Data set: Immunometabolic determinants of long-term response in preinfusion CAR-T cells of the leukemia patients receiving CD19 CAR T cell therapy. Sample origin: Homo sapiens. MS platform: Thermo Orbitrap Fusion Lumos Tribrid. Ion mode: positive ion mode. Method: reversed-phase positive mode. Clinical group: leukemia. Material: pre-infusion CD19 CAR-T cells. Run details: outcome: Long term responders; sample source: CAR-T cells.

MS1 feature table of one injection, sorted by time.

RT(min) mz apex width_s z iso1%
10.24 355.0701 1.6e6 7 1 30
10.24 313.2740 1.5e6 4 1 18
10.24 137.0821 1.4e6 2 - -
10.24 372.1018 7.6e5 5 - -
10.24 373.0987 4.1e5 6 - -
10.24 160.0743 3.4e5 3 - -
10.24 162.0900 2.8e5 7 - -
10.24 691.5290 2.5e5 3 - -
10.24 519.1391 2.4e5 11 - -
10.24 232.1194 2.2e5 7 - -
10.24 124.0918 2.1e5 10 - -
10.25 331.2845 5.7e5 2 - -
10.26 367.2456 8.9e5 3 1 22
10.26 327.2532 4.0e5 3 - -
10.27 452.3948 8.8e5 7 1 26
10.27 885.7518 7.5e5 9 1 54
10.27 496.4211 6.8e5 7 1 27
10.27 879.7414 5.3e5 4 - -
10.27 408.3686 4.7e5 6 - -
10.27 881.7553 4.6e5 2 1 60
10.27 827.5990 3.8e5 12 - -
10.27 931.7934 3.7e5 7 - -
10.27 897.7504 3.7e5 4 - -
10.27 939.7606 3.4e5 3 - -
10.27 282.2791 3.4e5 2 - -
10.27 457.3503 3.3e5 4 - -
10.27 415.3534 2.9e5 3 - -
10.27 975.8202 2.8e5 9 - -
10.27 703.5754 2.7e5 4 - -
10.27 895.7348 2.6e5 5 1 56
10.27 785.6546 2.3e5 3 - -
10.27 202.0887 2.3e5 12 - -
10.27 853.7262 2.2e5 14 - -
10.27 383.2408 2.1e5 5 - -
10.27 486.4522 2.1e5 5 - -
10.27 325.1885 2.1e5 6 - -
10.27 771.6109 2.0e5 22 1 62
10.27 268.1307 2.0e5 14 - -
10.27 255.1352 2.0e5 22 - -
10.27 942.7819 2.0e5 14 - -
10.27 855.7419 2.0e5 5 - -
10.27 871.7368 1.9e5 11 - -
10.27 720.5533 1.9e5 8 - -
10.28 136.0868 1.3e6 5 - -
10.28 137.0820 8.9e5 4 - -
10.28 413.3240 2.8e5 3 - -
10.29 124.0523 4.5e5 4 - -
10.29 364.3423 2.0e5 8 - -
10.30 636.4790 2.5e5 4 2 86
10.30 1075.3025 2.1e5 14 - -
10.30 214.2529 2.0e5 62 - -
10.30 1059.7804 1.9e5 20 - -
10.31 140.0817 1.6e6 3 - -
10.31 354.3368 1.4e6 3 1 22
10.31 336.3263 8.3e5 4 1 24
10.31 376.3188 6.0e5 4 - -
10.31 395.3633 3.1e5 3 - -
10.31 125.0840 2.1e5 7 - -
10.31 319.2997 1.8e5 3 - -
10.32 911.7300 4.2e5 7 1 54
10.32 889.7444 1.9e5 5 - -
10.32 940.7657 1.9e5 5 - -
10.32 326.2955 1.8e5 8 - -
10.33 256.2636 8.9e5 4 1 18
10.37 178.2850 1.3e6 3 - -
10.37 137.0821 1.3e6 7 - -
10.37 123.0792 1.2e6 7 - -
10.37 114.0733 4.3e5 6 - -
10.37 121.0635 4.3e5 7 - -
10.37 120.0111 4.1e5 7 - -
10.37 270.2612 4.0e5 27 - -
10.37 227.2189 3.1e5 7 - -
10.37 121.1012 2.2e5 32 - -
10.38 191.1431 2.2e5 4 - -
10.39 226.1803 1.2e6 4 - -
10.39 173.1324 2.0e5 7 - -
10.39 208.1696 2.0e5 3 - -
10.40 169.1083 9.8e5 3 - -
10.40 209.1535 4.0e5 4 - -
10.40 191.0928 2.8e5 17 - -
10.40 205.1195 2.2e5 11 - -
10.40 1017.2603 2.0e5 4 - -
10.40 211.1189 2.0e5 6 - -
10.40 166.1086 2.0e5 8 - -
10.41 683.3474 7.3e5 3 1 45
10.42 325.2923 6.8e5 19 - -
10.42 257.1932 4.8e5 19 - -
10.42 116.0525 4.3e5 8 - -
10.42 1073.3074 2.5e5 18 - -
10.42 269.1932 1.8e5 27 - -
10.45 124.0524 4.7e5 24 - -
10.45 756.3955 3.4e5 3 - -
10.45 883.8139 2.6e5 12 - -
10.47 228.1960 8.5e5 4 1 18
10.47 244.1909 4.9e5 4 - -
10.48 245.2489 2.3e5 17 - -
10.48 459.3026 2.1e5 3 - -
10.51 178.2851 7.1e5 4 - -
10.51 149.0950 2.5e5 8 - -
10.51 176.1057 2.4e5 8 - -
10.51 204.0878 2.1e5 7 - -
10.52 175.0978 1.5e6 3 - -
10.52 179.0928 1.2e6 8 - -
10.52 134.0712 1.1e6 5 - -
10.52 148.0870 1.0e6 17 - -
10.52 200.0931 8.1e5 4 - -
10.52 188.0932 8.0e5 6 - -
10.52 138.0661 7.3e5 9 - -
10.52 109.0759 7.1e5 33 - -
10.52 165.0770 6.9e5 4 - -
10.52 120.0556 6.5e5 8 - -
10.52 152.0819 6.1e5 4 - -
10.52 214.1087 6.0e5 3 - -
10.52 173.0821 5.5e5 3 - -
10.52 135.0664 5.4e5 34 - -
10.52 166.0974 5.4e5 9 - -
10.52 270.2516 4.9e5 9 - -
10.52 147.0666 4.6e5 4 - -
10.52 135.0790 4.5e5 7 - -
10.52 177.0771 4.4e5 2 - -
10.52 187.0979 4.3e5 13 - -
10.52 108.0555 4.2e5 4 - -
10.52 164.1011 3.7e5 17 - -
10.52 159.0665 3.7e5 8 - -
10.52 124.0504 3.6e5 4 - -
10.52 121.0760 3.4e5 12 - -
10.52 132.0555 3.4e5 4 - -
10.52 160.0869 3.1e5 13 - -
10.52 146.0713 3.0e5 13 - -
10.52 160.0743 2.9e5 10 - -
10.52 162.0900 2.9e5 8 - -
10.52 168.0767 2.9e5 26 - -
10.52 218.1036 2.8e5 10 - -
10.52 111.0552 2.8e5 21 - -
10.52 227.1041 2.6e5 4 - -
10.52 268.2625 2.5e5 10 - -
10.52 119.0603 2.2e5 24 - -
10.52 665.5000 2.2e5 7 - -
10.52 186.0775 2.2e5 10 - -
10.52 203.1290 2.2e5 4 - -
10.52 150.0662 2.0e5 22 - -
10.54 1015.8927 1.8e5 5 - -
10.55 880.7965 1.1e6 32 - -
10.55 637.3056 8.7e5 3 - -
10.55 654.3325 7.2e5 3 - -
10.55 866.7877 4.7e5 23 - -
10.55 129.0658 4.5e5 15 - -
10.55 1226.8065 3.0e5 4 1 94
10.55 767.6586 2.0e5 15 - -
10.55 695.3588 1.9e5 3 - -
10.55 141.0785 1.9e5 34 - -
10.55 202.0887 1.9e5 20 - -
10.55 174.0900 1.8e5 6 - -
10.55 887.7665 1.2e6 8 - -
10.55 125.0840 2.7e5 13 - -
10.55 740.6399 2.5e5 4 - -
10.55 1060.7851 2.0e5 6 - -
10.56 245.2296 3.4e5 9 - -
10.56 268.2285 2.8e5 25 - -
10.57 177.1135 1.5e6 14 - -
10.57 204.1243 1.3e6 6 - -
10.57 128.0817 1.1e6 2 - -
10.57 231.1354 1.1e6 2 - -
10.57 167.1290 9.4e5 4 - -
10.57 123.0665 9.4e5 3 - -
10.57 170.0923 9.1e5 2 - -
10.57 203.1039 9.0e5 2 - -
10.57 179.1292 8.7e5 3 - -
10.57 189.1135 8.2e5 13 - -
10.57 216.1244 8.1e5 6 - -
10.57 169.1083 7.8e5 3 - -
10.57 229.1198 7.6e5 21 - -
10.57 164.1181 7.3e5 8 - -
10.57 206.1399 7.1e5 5 - -
10.57 195.0876 7.1e5 3 - -
10.57 111.0790 7.1e5 3 - -
10.57 191.1291 7.1e5 2 - -
10.57 219.1354 7.0e5 2 - -
10.57 243.1353 7.0e5 12 - -
10.57 218.1400 6.5e5 4 - -
10.57 256.1306 6.4e5 2 - -
10.57 140.1181 6.1e5 4 - -
10.57 209.1032 6.0e5 6 - -
10.57 123.0917 5.9e5 4 - -
10.57 162.1025 5.9e5 2 - -
10.57 126.0661 5.9e5 19 - -
10.57 242.1150 5.9e5 4 - -
10.57 164.0930 5.8e5 3 - -
10.57 215.1039 5.4e5 6 - -
10.57 245.1511 5.3e5 4 - -
10.57 206.1035 5.2e5 2 - -
10.57 297.1572 4.8e5 6 - -
10.57 258.1462 4.8e5 3 - -
10.57 174.0773 4.8e5 2 - -
10.57 158.0712 4.7e5 3 - -
10.57 270.1462 4.5e5 5 - -
10.57 257.1510 4.5e5 4 - -
10.57 133.0759 4.3e5 5 - -
10.57 241.1198 4.2e5 6 - -
10.57 114.1025 4.2e5 5 - -
10.57 233.1511 3.9e5 8 - -
10.57 255.1352 3.9e5 4 - -
10.57 201.1134 3.9e5 6 - -
10.57 230.1400 3.8e5 5 - -
10.57 272.1617 3.6e5 4 - -
10.57 512.4680 3.5e5 4 - -
10.57 236.1143 3.5e5 5 - -
10.57 766.6557 3.4e5 14 - -
10.57 184.1082 3.3e5 4 - -
10.57 228.1244 3.3e5 8 - -
10.57 232.1194 3.3e5 9 - -
10.57 166.1087 3.3e5 4 - -
10.57 247.1304 3.1e5 8 - -
10.57 245.1147 3.1e5 7 - -
10.57 168.1130 2.7e5 6 - -
10.57 164.0818 2.7e5 7 - -
10.57 284.1619 2.6e5 7 - -
10.57 162.0774 2.6e5 11 - -
10.57 155.0927 2.6e5 4 - -
10.57 207.1240 2.5e5 7 - -
10.57 181.1448 2.4e5 8 - -
10.57 975.8194 2.4e5 6 1 59
10.57 193.1448 2.3e5 13 - -
10.57 244.1553 2.3e5 9 - -
10.57 926.8373 2.2e5 16 - -
10.57 283.1415 2.2e5 7 - -
10.57 178.1340 2.1e5 17 - -
10.57 205.1083 2.1e5 23 - -
10.57 154.1339 2.1e5 6 - -
10.57 142.0611 2.1e5 52 - -
10.57 182.0925 2.1e5 14 - -
10.57 706.3692 2.1e5 43 - -
10.57 123.0747 2.1e5 27 - -
10.57 248.1141 2.0e5 9 - -
10.57 269.1506 2.0e5 6 - -
10.57 144.0768 2.0e5 13 - -
10.57 194.0925 2.0e5 5 - -
10.57 253.1195 1.9e5 10 - -
10.57 1210.8116 1.9e5 4 - -
10.57 158.0924 1.8e5 20 - -
10.57 242.1400 1.8e5 12 - -
10.57 169.1447 1.8e5 8 - -
10.58 883.8142 2.9e5 6 - -
10.58 467.3552 2.3e5 31 - -
10.60 123.0792 1.6e6 8 - -
10.60 271.2457 2.0e5 25 - -
10.61 139.0741 3.8e5 13 - -
10.62 169.1083 6.1e5 3 - -
10.63 384.3474 1.8e5 4 - -
10.64 338.3419 8.6e5 6 1 27
10.64 415.3421 8.2e5 3 1 32
10.64 178.2834 5.0e5 2 - -
10.64 450.3793 2.9e5 3 - -
10.64 341.3051 2.8e5 3 - -
10.65 923.8370 2.0e5 6 - -
10.65 982.6248 1.9e5 3 - -
10.67 158.1539 2.7e5 39 - -
10.67 160.0743 2.2e5 7 - -
10.67 212.0929 2.2e5 5 - -
10.68 927.1973 1.8e5 27 - -
10.71 423.3837 2.0e5 6 - -
10.72 124.0929 3.0e5 3 - -
10.72 943.7569 2.7e5 3 - -
10.72 923.8373 2.4e5 8 - -
10.72 950.6349 2.3e5 3 - -
10.72 679.4483 2.2e5 5 - -
10.72 816.7039 2.0e5 5 - -
10.72 921.8234 2.0e5 23 - -
10.75 966.6300 4.5e5 3 1 50
10.77 341.3051 2.3e5 4 - -
10.77 895.7347 1.9e5 25 1 58
10.79 136.0868 1.6e6 4 - -
10.79 137.0821 1.6e6 8 - -
10.79 138.1024 1.3e6 9 - -
10.79 128.0817 7.7e5 4 - -
10.79 203.1038 5.8e5 4 - -
10.79 242.1150 4.2e5 4 - -
10.79 195.0877 3.7e5 4 - -
10.79 158.0712 2.8e5 5 - -
10.79 284.2404 2.5e5 2 - -
10.79 268.1307 2.3e5 6 - -
10.79 272.1620 2.2e5 6 - -
10.79 283.1414 1.9e5 5 - -
10.79 297.1572 1.9e5 3 - -
10.79 247.1303 1.8e5 5 - -
10.80 125.0902 1.6e6 4 - -
10.83 169.1083 8.6e5 5 - -
10.84 144.9822 5.8e5 67 - -
10.85 638.3373 1.2e6 4 1 37
10.85 694.3999 1.2e6 4 1 38
10.85 124.0523 4.0e5 6 - -
10.85 664.3529 3.5e5 3 1 45
10.85 223.0637 3.4e5 4 - -
10.85 679.3639 3.2e5 4 - -
10.85 355.0701 1.5e6 4 1 31
10.85 371.1013 1.4e6 4 1 34
10.85 445.1203 6.1e5 4 1 44
10.85 429.0889 4.3e5 5 1 35
10.85 248.0590 3.8e5 4 - -
10.85 565.2482 3.6e5 3 - -
10.86 178.2830 8.9e5 2 - -
10.86 928.7064 4.7e5 7 - -
10.86 927.2682 4.7e5 7 - -
10.86 781.3892 2.4e5 17 1 46
10.86 643.2925 2.2e5 4 - -
10.86 308.0259 2.0e5 5 - -
10.90 924.2698 1.1e6 8 1 87
10.90 950.6348 8.6e5 3 1 61
10.91 928.2667 2.7e5 14 - -
10.91 895.7342 2.1e5 8 1 46
10.92 685.4359 1.1e6 6 1 41
10.92 885.7520 7.3e5 9 - -
10.92 879.7420 6.1e5 4 1 69
10.92 881.7563 5.0e5 5 - -
10.92 747.5934 3.6e5 2 1 55
10.92 853.7256 2.3e5 9 - -
10.92 912.7344 2.1e5 8 - -
10.92 771.6115 2.1e5 9 - -
10.92 883.7724 1.8e5 13 - -
10.92 940.7653 1.8e5 12 - -
10.93 341.3051 7.3e5 4 - -
10.93 359.3158 4.2e5 3 - -
10.94 192.1244 1.1e6 2 - -
10.94 176.0931 9.4e5 4 - -
10.94 169.1083 5.4e5 2 - -
10.96 123.0792 1.6e6 8 - -
10.96 178.2833 8.2e5 3 - -
10.96 1016.2571 6.5e5 3 - -
10.96 972.7331 5.4e5 3 - -
10.96 135.0790 4.0e5 8 - -
10.96 183.0878 3.4e5 8 - -
10.96 914.7493 2.7e5 8 - -
10.96 679.4485 2.6e5 8 - -
10.96 917.7706 2.3e5 10 - -
10.96 942.7813 2.0e5 8 - -
10.96 905.7600 1.9e5 11 - -
10.96 994.2439 6.2e5 3 - -
10.96 553.3901 3.1e5 5 - -
10.96 929.2084 2.6e5 9 - -
10.97 682.4868 3.1e5 6 - -
10.97 747.5227 2.0e5 8 - -
10.98 707.4996 7.2e5 7 - -
10.98 200.0931 7.1e5 7 - -
10.98 139.0740 4.5e5 5 - -
10.98 124.0524 3.9e5 7 - -
10.98 244.2456 3.6e5 7 - -
10.98 352.3396 3.6e5 7 - -
10.98 793.5279 3.6e5 7 - -
10.98 124.0924 2.9e5 3 - -
10.98 147.0666 2.8e5 8 - -
10.99 173.0821 3.4e5 7 - -
11.01 310.3106 1.0e6 4 1 18
11.01 721.5081 8.4e5 8 1 45
11.01 551.3288 5.8e5 5 1 32
11.01 1210.8114 5.2e5 3 1 61
11.01 708.5091 4.5e5 7 1 50
11.01 284.2949 4.1e5 4 - -
11.01 1037.7681 3.8e5 8 - -
11.01 495.2660 2.8e5 6 - -
11.02 794.5315 2.0e5 12 - -
11.06 192.1244 1.0e6 3 - -
11.06 169.1083 5.0e5 2 - -
11.07 140.0817 1.4e6 2 - -
11.09 115.1229 9.6e5 127 - -
11.09 178.2838 5.8e5 4 - -
11.11 934.6399 6.0e5 3 1 65
11.14 336.3263 3.1e5 4 - -
11.14 124.0890 2.0e5 3 - -
11.15 170.0923 1.6e6 2 - -
11.15 204.1243 1.5e6 2 - -
11.15 175.0978 1.4e6 6 - -
11.15 128.0817 1.3e6 2 - -
11.15 231.1354 1.1e6 2 - -
11.15 128.1181 1.1e6 2 - -
11.15 188.0932 1.0e6 3 - -
11.15 167.1290 1.0e6 2 - -
11.15 139.0977 9.8e5 2 - -
11.15 203.1039 9.6e5 2 - -
11.15 148.0870 9.4e5 7 - -
11.15 156.0767 9.4e5 2 - -
11.15 179.1292 9.2e5 2 - -
11.15 154.0975 8.7e5 2 - -
11.15 109.0759 8.6e5 4 - -
11.15 189.1136 8.6e5 2 - -
11.15 164.1181 8.5e5 2 - -
11.15 229.1197 8.3e5 3 - -
11.15 206.1400 8.2e5 2 - -
11.15 243.1354 8.2e5 2 - -
11.15 195.0876 8.1e5 2 - -
11.15 216.1243 7.9e5 2 - -
11.15 242.1150 7.8e5 2 - -
11.15 191.1292 7.7e5 2 - -
11.15 140.1181 7.3e5 3 - -
11.15 219.1353 7.3e5 2 - -
11.15 181.1085 7.2e5 3 - -
11.15 164.0930 6.8e5 2 - -
11.15 152.1182 6.7e5 2 - -
11.15 162.1025 6.7e5 2 - -
11.15 218.1400 6.6e5 2 - -
11.15 123.0665 6.4e5 2 - -
